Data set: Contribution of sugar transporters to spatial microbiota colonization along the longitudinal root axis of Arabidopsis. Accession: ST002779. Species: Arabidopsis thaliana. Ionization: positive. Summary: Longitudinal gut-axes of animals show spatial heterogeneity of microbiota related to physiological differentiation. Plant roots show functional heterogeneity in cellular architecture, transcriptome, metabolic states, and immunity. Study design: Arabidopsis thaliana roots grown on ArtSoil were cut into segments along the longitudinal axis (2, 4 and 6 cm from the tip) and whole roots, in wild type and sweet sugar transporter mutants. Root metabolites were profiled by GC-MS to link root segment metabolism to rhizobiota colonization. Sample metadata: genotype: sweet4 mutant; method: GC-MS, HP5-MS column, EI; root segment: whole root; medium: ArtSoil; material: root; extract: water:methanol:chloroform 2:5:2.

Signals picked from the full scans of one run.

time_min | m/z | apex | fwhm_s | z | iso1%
10.15 | 219.1 | 3.2e3 | 2 | - | -
10.15 | 229.0 | 2.8e3 | 1 | 1 | 20
10.15 | 85.1 | 3.4e3 | 4 | - | -
10.17 | 114.1 | 5.7e3 | 2 | - | -
10.21 | 373.1 | 1.3e4 | 2 | 1 | 37
10.21 | 140.0 | 2.0e3 | 2 | - | -
10.22 | 129.1 | 2.9e3 | 2 | - | -
10.22 | 118.0 | 2.2e3 | 2 | - | -
10.22 | 130.0 | 1.8e4 | 2 | - | -
10.22 | 117.0 | 1.3e4 | 2 | - | -
10.22 | 116.1 | 1.0e4 | 2 | - | -
10.22 | 245.1 | 6.4e3 | 2 | 1 | 24
10.22 | 234.0 | 3.4e3 | 1 | 1 | 22
10.22 | 146.0 | 2.8e3 | 2 | - | -
10.22 | 202.0 | 2.4e3 | 2 | - | -
10.22 | 159.0 | 2.0e3 | 2 | - | -
10.22 | 220.0 | 2.0e3 | 1 | - | -
10.22 | 100.0 | 2.6e3 | 3 | - | -
10.22 | 144.0 | 2.1e3 | 2 | - | -
10.24 | 102.0 | 3.2e3 | 2 | - | -
10.25 | 218.1 | 3.3e3 | 2 | 1 | 23
10.27 | 217.0 | 2.1e3 | 2 | - | -
10.27 | 228.0 | 3.7e3 | 2 | 1 | 21
10.29 | 248.1 | 3.3e3 | 2 | - | -
10.29 | 174.1 | 3.4e3 | 2 | - | -
10.32 | 257.0 | 2.1e3 | 2 | 1 | 29
10.33 | 129.1 | 2.9e3 | 2 | - | -
10.33 | 185.1 | 2.3e3 | 2 | - | -
10.37 | 142.0 | 3.2e3 | 2 | - | -
10.39 | 129.1 | 3.2e3 | 2 | - | -
10.39 | 70.0 | 2.8e3 | 2 | - | -
10.40 | 205.0 | 2.2e3 | 2 | - | -
10.40 | 201.1 | 2.5e3 | 2 | - | -
10.44 | 257.1 | 5.6e3 | 2 | - | -
10.45 | 142.1 | 3.9e3 | 2 | - | -
10.47 | 258.1 | 1.9e3 | 2 | - | -
10.50 | 156.0 | 2.2e3 | 2 | - | -
10.51 | 117.0 | 5.3e3 | 3 | - | -
10.51 | 129.0 | 2.6e3 | 3 | - | -
10.52 | 229.1 | 6.0e3 | 2 | 1 | 20
10.52 | 132.0 | 2.3e3 | 2 | - | -
10.54 | 218.1 | 3.2e3 | 2 | - | -
10.54 | 142.0 | 4.0e3 | 2 | - | -
10.55 | 71.1 | 5.8e3 | 3 | - | -
10.56 | 85.1 | 4.8e3 | 3 | - | -
10.56 | 99.1 | 2.2e3 | 3 | - | -
10.57 | 224.0 | 1.1e4 | 1 | 1 | 15
10.57 | 283.1 | 7.2e3 | 1 | 1 | 26
10.58 | 337.1 | 4.0e3 | 2 | 1 | 31
10.58 | 352.1 | 2.9e3 | 1 | 1 | 36
10.58 | 70.0 | 2.7e3 | 3 | - | -
10.58 | 82.0 | 2.1e3 | 2 | - | -
10.58 | 111.0 | 2.6e3 | 2 | - | -
10.58 | 129.1 | 6.9e3 | 2 | - | -
10.58 | 157.0 | 5.4e3 | 2 | 1 | 15
10.58 | 83.0 | 2.0e3 | 3 | - | -
10.60 | 253.0 | 1.9e3 | 4 | - | -
10.60 | 252.1 | 5.7e3 | 2 | - | -
10.60 | 209.0 | 2.4e3 | 2 | 1 | 22
10.60 | 98.0 | 2.3e3 | 2 | - | -
10.60 | 115.0 | 2.0e3 | 5 | - | -
10.60 | 128.0 | 2.8e3 | 2 | - | -
10.63 | 146.1 | 1.1e4 | 2 | - | -
10.63 | 187.1 | 1.0e4 | 2 | - | -
10.63 | 171.1 | 4.9e3 | 2 | - | -
10.63 | 218.1 | 4.6e3 | 2 | - | -
10.63 | 332.1 | 2.5e3 | 1 | - | -
10.63 | 188.0 | 3.1e3 | 2 | - | -
10.63 | 347.2 | 2.3e3 | 1 | 1 | 37
10.63 | 189.0 | 2.0e3 | 2 | - | -
10.64 | 221.0 | 3.4e3 | 1 | 1 | 22
10.64 | 207.0 | 4.9e3 | 3 | 1 | 22
10.64 | 262.0 | 2.6e3 | 2 | - | -
10.65 | 160.0 | 2.4e3 | 3 | - | -
10.66 | 144.0 | 3.0e3 | 2 | - | -
10.66 | 142.0 | 3.7e3 | 2 | - | -
10.71 | 141.0 | 1.9e3 | 2 | - | -
10.72 | 255.1 | 8.2e3 | 1 | 1 | 25
10.73 | 71.1 | 4.5e3 | 2 | - | -
10.77 | 89.0 | 3.1e3 | 2 | - | -
10.77 | 144.0 | 2.7e3 | 2 | - | -
10.77 | 174.0 | 2.3e3 | 2 | - | -
10.77 | 103.0 | 1.2e4 | 2 | 1 | 12
10.77 | 173.1 | 9.7e3 | 2 | - | -
10.77 | 172.1 | 7.7e3 | 2 | - | -
10.77 | 191.1 | 6.2e3 | 2 | 1 | 17
10.77 | 117.0 | 4.0e3 | 3 | - | -
10.77 | 201.0 | 2.7e3 | 2 | - | -
10.77 | 365.1 | 2.2e3 | 2 | 1 | 34
10.77 | 128.0 | 2.2e3 | 2 | - | -
10.78 | 133.0 | 6.5e3 | 2 | - | -
10.78 | 262.1 | 3.3e3 | 2 | 1 | 28
10.78 | 139.0 | 2.6e3 | 2 | - | -
10.78 | 229.0 | 2.3e3 | 2 | - | -
10.78 | 202.0 | 2.1e3 | 2 | - | -
10.78 | 142.0 | 2.1e3 | 2 | - | -
10.79 | 179.0 | 7.5e3 | 2 | 1 | 18
10.79 | 253.0 | 3.6e3 | 2 | 1 | 21
10.79 | 136.0 | 2.3e3 | 2 | - | -
10.79 | 243.0 | 2.3e3 | 2 | - | -
10.79 | 211.0 | 9.6e3 | 1 | 1 | 20
10.82 | 142.1 | 6.9e3 | 2 | - | -
10.82 | 206.0 | 5.4e3 | 2 | - | -
10.82 | 283.1 | 3.0e3 | 2 | 1 | 24
10.82 | 352.1 | 2.5e3 | 1 | 1 | 31
10.82 | 337.1 | 2.1e3 | 2 | 1 | 27
10.83 | 100.0 | 3.1e3 | 2 | - | -
10.83 | 243.0 | 2.3e3 | 2 | - | -
10.87 | 188.0 | 2.8e3 | 2 | - | -
10.87 | 173.1 | 8.7e3 | 2 | 1 | 18
10.87 | 89.0 | 3.3e3 | 2 | - | -
10.87 | 105.0 | 3.3e3 | 2 | - | -
10.87 | 288.1 | 2.4e3 | 2 | 1 | 23
10.87 | 97.0 | 2.4e3 | 3 | - | -
10.87 | 201.0 | 2.1e3 | 2 | - | -
10.87 | 202.0 | 2.1e3 | 2 | - | -
10.87 | 114.0 | 2.0e3 | 2 | - | -
10.88 | 103.1 | 1.1e4 | 2 | - | -
10.88 | 262.1 | 9.8e3 | 2 | 1 | 26
10.88 | 172.1 | 5.9e3 | 2 | - | -
10.88 | 144.0 | 2.3e3 | 2 | - | -
10.89 | 417.0 | 3.8e3 | 2 | 1 | 34
10.89 | 326.9 | 1.3e4 | 2 | 1 | 33
10.89 | 503.2 | 8.2e3 | 2 | - | -
10.89 | 399.0 | 4.7e3 | 2 | - | -
10.89 | 415.1 | 1.1e4 | 2 | - | -
10.89 | 416.0 | 5.4e3 | 2 | - | -
10.89 | 505.1 | 3.4e3 | 2 | 1 | 35
10.90 | 341.0 | 8.1e3 | 2 | 1 | 36
10.90 | 504.2 | 5.0e3 | 2 | - | -
10.90 | 324.9 | 2.4e3 | 2 | 1 | 33
10.90 | 400.0 | 2.1e3 | 2 | - | -
10.90 | 271.1 | 8.5e3 | 2 | 1 | 22
10.91 | 98.0 | 3.8e3 | 2 | - | -
10.91 | 113.0 | 2.8e3 | 3 | - | -
10.92 | 71.1 | 1.0e4 | 2 | - | -
10.92 | 85.1 | 7.7e3 | 3 | - | -
10.92 | 70.0 | 4.6e3 | 3 | - | -
10.92 | 105.0 | 2.7e3 | 2 | - | -
10.92 | 72.1 | 1.6e4 | 2 | - | -
10.92 | 99.1 | 5.2e3 | 2 | - | -
10.92 | 115.0 | 5.1e3 | 2 | - | -
10.92 | 87.0 | 2.0e3 | 2 | - | -
10.93 | 134.0 | 1.4e4 | 2 | - | -
10.93 | 305.1 | 1.1e4 | 2 | - | -
10.93 | 135.0 | 8.3e3 | 2 | 1 | 15
10.93 | 129.0 | 7.9e3 | 2 | - | -
10.93 | 116.0 | 7.8e3 | 2 | - | -
10.93 | 203.0 | 7.2e3 | 2 | - | -
10.93 | 207.0 | 6.8e3 | 2 | 1 | 23
10.93 | 205.0 | 4.4e3 | 2 | - | -
10.93 | 61.0 | 3.9e3 | 2 | - | -
10.93 | 155.0 | 3.0e3 | 3 | - | -
10.93 | 163.0 | 2.9e3 | 2 | - | -
10.93 | 291.1 | 2.7e3 | 2 | - | -
10.93 | 157.0 | 2.0e3 | 3 | - | -
10.93 | 204.0 | 5.5e3 | 2 | - | -
10.93 | 260.1 | 4.3e3 | 2 | - | -
10.93 | 151.0 | 3.7e3 | 2 | 1 | 18
10.93 | 350.1 | 3.0e3 | 2 | 1 | 31
10.94 | 84.0 | 4.2e3 | 4 | - | -
10.96 | 209.0 | 2.3e3 | 2 | 1 | 17
10.97 | 243.0 | 2.8e3 | 2 | - | -
10.99 | 99.1 | 6.0e3 | 3 | - | -
10.99 | 67.0 | 2.8e3 | 3 | - | -
10.99 | 109.0 | 2.5e3 | 2 | - | -
11.00 | 97.1 | 6.5e3 | 3 | - | -
11.00 | 123.0 | 3.6e3 | 2 | - | -
11.00 | 95.0 | 2.1e3 | 2 | - | -
11.00 | 81.0 | 2.1e3 | 3 | - | -
11.02 | 86.0 | 2.9e3 | 4 | - | -
11.02 | 175.1 | 4.6e3 | 3 | - | -
11.02 | 146.0 | 3.8e3 | 3 | - | -
11.02 | 200.1 | 2.3e3 | 2 | - | -
11.02 | 176.1 | 2.0e3 | 2 | - | -
11.02 | 102.0 | 2.3e3 | 3 | - | -
11.03 | 128.0 | 6.7e3 | 2 | - | -
11.03 | 145.0 | 2.3e3 | 2 | - | -
11.03 | 89.0 | 2.2e3 | 3 | - | -
11.03 | 243.1 | 1.2e4 | 2 | 1 | 22
11.03 | 103.0 | 1.0e4 | 2 | 1 | 15
11.03 | 115.1 | 1.0e4 | 2 | - | -
11.03 | 100.0 | 9.7e3 | 2 | - | -
11.03 | 161.1 | 8.8e3 | 2 | 1 | 17
11.03 | 101.0 | 7.9e3 | 2 | - | -
11.03 | 88.0 | 3.3e3 | 2 | - | -
11.03 | 83.0 | 2.1e3 | 4 | - | -
11.03 | 191.0 | 2.2e3 | 3 | - | -
11.03 | 201.0 | 2.0e3 | 2 | - | -
11.03 | 275.1 | 1.9e3 | 2 | 1 | 25
11.04 | 111.0 | 3.1e3 | 2 | - | -
11.04 | 141.0 | 2.3e3 | 2 | - | -
11.04 | 143.0 | 2.4e3 | 2 | - | -
11.05 | 227.1 | 2.1e3 | 3 | - | -
11.06 | 221.0 | 3.9e3 | 2 | - | -
11.11 | 126.0 | 3.8e3 | 3 | - | -
11.11 | 228.1 | 1.9e3 | 2 | - | -
11.11 | 127.1 | 1.7e4 | 2 | 1 | 18
11.11 | 201.1 | 6.9e3 | 2 | 1 | 20
11.11 | 173.1 | 6.6e3 | 2 | - | -
11.11 | 214.1 | 6.3e3 | 2 | - | -
11.11 | 71.0 | 5.2e3 | 2 | - | -
11.11 | 87.1 | 4.2e3 | 2 | - | -
11.11 | 61.0 | 3.7e3 | 2 | 1 | 11
11.11 | 115.0 | 3.3e3 | 2 | - | -
11.11 | 171.1 | 2.9e3 | 2 | - | -
11.11 | 101.0 | 2.9e3 | 2 | - | -
11.11 | 110.0 | 2.9e3 | 3 | - | -
11.11 | 81.0 | 2.7e3 | 2 | - | -
11.11 | 93.0 | 2.5e3 | 2 | - | -
11.11 | 129.0 | 1.5e4 | 2 | - | -
11.11 | 229.1 | 1.3e4 | 2 | 1 | 23
11.11 | 109.1 | 1.1e4 | 2 | - | -
11.11 | 96.1 | 8.6e3 | 2 | - | -
11.11 | 132.0 | 8.0e3 | 2 | - | -
11.11 | 72.1 | 7.3e3 | 2 | - | -
11.11 | 95.1 | 6.4e3 | 2 | - | -
11.11 | 121.1 | 6.2e3 | 2 | 1 | 16
11.11 | 70.0 | 5.8e3 | 2 | - | -
11.11 | 116.0 | 4.0e3 | 2 | - | -
11.11 | 172.0 | 3.8e3 | 2 | - | -
11.11 | 137.0 | 3.7e3 | 2 | - | -
11.11 | 185.0 | 3.6e3 | 2 | - | -
11.11 | 82.0 | 2.7e3 | 2 | - | -
11.11 | 146.0 | 2.6e3 | 2 | - | -
11.11 | 67.0 | 2.5e3 | 3 | - | -
11.11 | 227.1 | 2.0e3 | 2 | - | -
11.12 | 113.1 | 7.4e3 | 2 | 1 | 16
11.12 | 89.0 | 2.2e3 | 3 | - | -
11.12 | 105.0 | 2.1e3 | 2 | - | -
11.13 | 191.0 | 4.3e3 | 2 | 1 | 17
11.15 | 142.1 | 5.6e3 | 2 | - | -
11.15 | 102.0 | 2.1e3 | 2 | - | -
11.15 | 146.1 | 3.3e3 | 2 | - | -
11.15 | 86.0 | 2.3e3 | 3 | - | -
11.15 | 289.1 | 2.2e3 | 2 | 1 | 30
11.15 | 268.0 | 2.0e3 | 2 | - | -
11.16 | 267.0 | 3.9e3 | 2 | - | -
11.16 | 369.1 | 2.9e3 | 2 | 1 | 25
11.16 | 349.1 | 3.3e3 | 1 | 1 | 20
11.17 | 217.1 | 4.9e3 | 2 | - | -
11.17 | 205.1 | 3.1e3 | 2 | - | -
11.18 | 221.0 | 2.9e3 | 3 | - | -
11.20 | 114.0 | 3.1e3 | 2 | - | -
11.23 | 128.1 | 6.6e3 | 2 | - | -
11.23 | 176.1 | 1.5e4 | 2 | 1 | 21
11.23 | 348.1 | 3.2e3 | 2 | - | -
11.23 | 208.0 | 2.2e3 | 2 | - | -
11.24 | 205.0 | 2.8e3 | 2 | - | -
11.24 | 160.0 | 2.7e3 | 2 | - | -
11.25 | 306.1 | 1.3e4 | 2 | 1 | 29
11.25 | 216.1 | 1.3e4 | 2 | - | -
11.25 | 189.1 | 8.0e3 | 2 | - | -
11.25 | 70.0 | 5.5e3 | 3 | - | -
11.25 | 245.0 | 5.3e3 | 2 | - | -
11.25 | 190.1 | 5.0e3 | 2 | - | -
11.25 | 349.1 | 4.8e3 | 2 | 1 | 29
11.25 | 244.0 | 4.3e3 | 2 | - | -
11.25 | 221.0 | 3.7e3 | 2 | - | -
11.25 | 143.0 | 3.1e3 | 3 | - | -
11.25 | 144.0 | 2.5e3 | 2 | - | -
11.25 | 246.0 | 1.9e3 | 2 | - | -
11.25 | 117.0 | 1.7e4 | 2 | 1 | 16
11.25 | 149.0 | 1.6e4 | 4 | - | -
11.25 | 334.1 | 8.0e3 | 2 | 1 | 34
11.25 | 292.1 | 7.9e3 | 1 | 1 | 33
11.25 | 163.1 | 7.0e3 | 2 | 1 | 21
11.25 | 142.0 | 6.6e3 | 2 | - | -
11.25 | 132.0 | 5.4e3 | 3 | - | -
11.25 | 172.0 | 5.1e3 | 2 | - | -
11.25 | 115.0 | 4.9e3 | 3 | - | -
11.25 | 191.0 | 2.5e3 | 2 | - | -
11.25 | 133.0 | 1.6e4 | 3 | - | -
11.26 | 72.1 | 9.4e3 | 3 | - | -
11.26 | 86.0 | 4.1e3 | 3 | - | -
11.26 | 99.0 | 3.3e3 | 3 | - | -
11.26 | 113.0 | 2.8e3 | 3 | - | -
11.26 | 150.0 | 2.3e3 | 4 | - | -
11.27 | 121.5 | 1.4e4 | 2 | - | -
11.27 | 154.0 | 5.9e3 | 2 | - | -
11.27 | 214.0 | 4.9e3 | 2 | - | -
11.27 | 228.1 | 4.3e3 | 2 | - | -
11.27 | 93.4 | 3.2e3 | 2 | - | -
11.27 | 67.0 | 3.1e3 | 3 | - | -
11.27 | 98.0 | 2.5e3 | 4 | - | -
11.27 | 229.1 | 2.0e3 | 2 | - | -
11.27 | 140.0 | 1.0e4 | 2 | - | -
11.27 | 141.0 | 3.8e3 | 2 | - | -
11.27 | 273.1 | 3.3e3 | 2 | - | -
11.27 | 170.0 | 2.5e3 | 3 | - | -
11.27 | 112.0 | 4.1e3 | 2 | - | -
11.27 | 135.0 | 2.6e3 | 4 | - | -
11.27 | 80.0 | 2.4e3 | 3 | - | -
11.27 | 238.1 | 1.9e3 | 2 | - | -
11.28 | 61.0 | 6.5e3 | 2 | 1 | 11
11.28 | 171.0 | 3.6e3 | 2 | - | -
11.28 | 222.0 | 2.3e3 | 2 | - | -
11.28 | 82.0 | 2.2e3 | 3 | - | -
11.28 | 146.1 | 5.0e3 | 2 | - | -
11.28 | 159.1 | 4.2e3 | 3 | - | -
11.28 | 283.1 | 3.4e3 | 2 | 1 | 32
11.28 | 83.0 | 3.3e3 | 3 | - | -
11.28 | 97.0 | 2.4e3 | 3 | - | -
11.28 | 96.0 | 5.6e3 | 2 | - | -
11.28 | 237.1 | 4.8e3 | 2 | - | -
11.28 | 186.0 | 9.8e3 | 2 | - | -
11.28 | 276.1 | 8.1e3 | 2 | 1 | 29
11.28 | 173.0 | 3.4e3 | 2 | - | -
11.28 | 248.1 | 3.0e3 | 1 | 1 | 26
11.28 | 201.0 | 2.5e3 | 2 | - | -
11.29 | 297.1 | 2.4e3 | 2 | - | -
11.32 | 232.1 | 5.9e3 | 2 | - | -
11.32 | 219.0 | 3.0e3 | 2 | - | -
11.33 | 100.0 | 1.7e4 | 2 | - | -
11.33 | 142.0 | 1.5e4 | 2 | - | -
11.33 | 130.0 | 1.3e4 | 2 | - | -
11.33 | 247.1 | 6.0e3 | 2 | - | -
11.33 | 144.8 | 5.6e3 | 2 | - | -
11.33 | 214.1 | 5.3e3 | 2 | - | -
11.33 | 129.0 | 4.6e3 | 3 | - | -
11.33 | 140.1 | 4.3e3 | 2 | - | -
11.33 | 87.0 | 3.9e3 | 2 | - | -
11.33 | 116.0 | 3.2e3 | 2 | - | -
11.33 | 102.0 | 3.1e3 | 2 | - | -
11.33 | 68.0 | 3.0e3 | 2 | - | -
11.33 | 128.0 | 2.8e3 | 2 | - | -
11.33 | 143.0 | 1.7e4 | 2 | - | -
11.33 | 172.1 | 1.5e4 | 2 | - | -
11.33 | 133.0 | 1.2e4 | 2 | - | -
11.33 | 146.1 | 7.6e3 | 2 | - | -
11.33 | 144.2 | 7.2e3 | 2 | - | -
11.33 | 217.1 | 5.8e3 | 2 | - | -
11.33 | 114.1 | 4.2e3 | 2 | - | -
11.33 | 101.0 | 3.7e3 | 2 | - | -
11.33 | 248.1 | 2.6e3 | 2 | - | -
11.33 | 218.0 | 2.5e3 | 2 | - | -
11.33 | 221.0 | 1.9e3 | 2 | - | -
11.33 | 112.0 | 2.3e3 | 2 | - | -
11.34 | 71.1 | 4.0e3 | 3 | - | -
11.36 | 258.1 | 2.2e3 | 2 | 1 | 27
11.36 | 299.0 | 3.1e3 | 2 | 1 | 31
11.37 | 144.1 | 6.9e3 | 2 | - | -
11.39 | 157.0 | 1.8e4 | 2 | 1 | 20
11.39 | 115.1 | 1.2e4 | 2 | - | -
11.39 | 143.0 | 1.1e4 | 2 | - | -
11.39 | 139.1 | 1.1e4 | 2 | 1 | 17
11.39 | 145.0 | 2.4e3 | 2 | - | -
11.39 | 185.0 | 2.3e3 | 3 | - | -
11.39 | 213.1 | 1.7e4 | 2 | 1 | 19
11.39 | 83.1 | 1.7e4 | 2 | - | -
11.39 | 111.1 | 1.5e4 | 2 | 1 | 13
11.39 | 109.1 | 9.0e3 | 2 | - | -
11.39 | 216.1 | 8.8e3 | 2 | - | -
11.39 | 132.0 | 7.5e3 | 2 | - | -
11.39 | 215.1 | 5.5e3 | 2 | - | -
11.39 | 96.1 | 3.9e3 | 2 | - | -
11.39 | 129.0 | 3.8e3 | 2 | - | -
11.39 | 95.1 | 3.8e3 | 2 | - | -
11.39 | 87.0 | 3.6e3 | 2 | - | -
11.39 | 116.1 | 3.5e3 | 2 | - | -
11.39 | 201.1 | 3.4e3 | 2 | - | -
11.39 | 228.1 | 2.3e3 | 2 | - | -
11.39 | 121.0 | 2.2e3 | 2 | - | -
11.39 | 217.1 | 5.4e3 | 2 | - | -
11.39 | 257.1 | 2.7e3 | 2 | - | -
11.40 | 100.0 | 3.8e3 | 2 | - | -
11.40 | 141.0 | 2.4e3 | 2 | - | -
11.40 | 172.0 | 2.2e3 | 2 | - | -
11.40 | 171.0 | 8.3e3 | 2 | - | -
11.40 | 329.1 | 2.4e3 | 2 | 1 | 30
11.40 | 199.0 | 2.3e3 | 3 | - | -
11.43 | 66.0 | 7.7e3 | 194 | - | -
11.43 | 186.0 | 2.0e3 | 2 | - | -
11.45 | 107.0 | 5.8e3 | 43 | - | -
11.46 | 191.0 | 3.8e3 | 2 | 1 | 20
11.46 | 151.0 | 2.2e3 | 2 | - | -
11.46 | 207.0 | 6.4e3 | 3 | 1 | 20
11.46 | 247.1 | 3.6e3 | 2 | - | -
11.46 | 175.0 | 3.1e3 | 2 | 1 | 20
11.46 | 221.1 | 3.0e3 | 2 | - | -
11.46 | 205.0 | 2.1e3 | 3 | - | -
11.46 | 91.0 | 2.8e3 | 4 | - | -
11.46 | 128.0 | 2.4e3 | 4 | - | -
11.48 | 120.0 | 3.0e3 | 2 | - | -
11.48 | 243.1 | 2.2e3 | 2 | - | -
11.49 | 245.0 | 2.3e3 | 1 | - | -
11.49 | 271.0 | 2.0e3 | 2 | - | -
11.51 | 342.1 | 1.6e4 | 1 | - | -
11.51 | 343.1 | 6.3e3 | 1 | - | -
11.51 | 211.0 | 2.7e3 | 2 | 1 | 20
11.51 | 327.1 | 3.2e3 | 1 | 1 | 33
11.51 | 344.1 | 2.7e3 | 1 | 1 | 22
11.52 | 232.1 | 2.0e3 | 4 | - | -
11.53 | 447.1 | 4.3e3 | 2 | 1 | 35
11.53 | 217.1 | 3.9e3 | 2 | - | -
11.54 | 292.1 | 7.3e3 | 2 | 1 | 30
11.54 | 205.1 | 4.3e3 | 2 | - | -
11.54 | 83.1 | 3.9e3 | 2 | - | -
11.54 | 220.1 | 3.6e3 | 2 | - | -
11.54 | 231.1 | 3.2e3 | 2 | - | -
